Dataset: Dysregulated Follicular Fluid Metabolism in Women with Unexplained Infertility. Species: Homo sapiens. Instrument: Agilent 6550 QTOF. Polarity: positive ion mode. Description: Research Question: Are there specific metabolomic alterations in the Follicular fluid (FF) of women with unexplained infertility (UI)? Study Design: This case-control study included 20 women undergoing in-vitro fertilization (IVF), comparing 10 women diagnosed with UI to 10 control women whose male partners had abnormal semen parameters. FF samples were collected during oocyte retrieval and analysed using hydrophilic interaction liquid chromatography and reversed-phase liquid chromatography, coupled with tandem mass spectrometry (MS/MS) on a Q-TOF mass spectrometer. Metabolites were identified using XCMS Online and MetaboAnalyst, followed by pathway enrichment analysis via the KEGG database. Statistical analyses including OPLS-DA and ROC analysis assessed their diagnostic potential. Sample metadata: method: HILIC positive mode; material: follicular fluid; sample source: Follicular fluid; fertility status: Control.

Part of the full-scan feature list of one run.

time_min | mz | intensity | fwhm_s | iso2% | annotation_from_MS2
17.71 | 876.7938 | 9.5e4 | 21 | 26 |
17.71 | 850.7781 | 5.8e4 | 21 | 24 |
17.71 | 902.8084 | 5.6e4 | 18 | - | C57H108NO6+
17.71 | 824.7615 | 2.3e4 | 21 | 13 |
17.71 | 836.7615 | 1.8e4 | 21 | - |
17.92 | 200.0923 | 1.2e4 | 56 | - |
21.66 | 251.0321 | 2.1e4 | 72 | 11 |
22.01 | 250.9858 | 2.9e5 | 23 | - |
22.01 | 272.9670 | 1.0e5 | 23 | - |
22.01 | 294.9487 | 5.7e4 | 23 | - |
22.01 | 265.0007 | 3.2e4 | 23 | - |
22.01 | 310.9225 | 3.1e4 | 23 | - |
22.01 | 223.9744 | 2.3e4 | 23 | - |
22.15 | 241.1458 | 9.3e4 | 35 | 5 |
22.39 | 387.1333 | 2.5e4 | 32 | 13 |
22.46 | 371.1594 | 4.9e4 | 26 | 6 |
22.53 | 357.1438 | 6.0e4 | 26 | 6 |
22.53 | 373.1176 | 2.7e4 | 30 | 13 |
22.60 | 343.1281 | 2.4e4 | 26 | - |
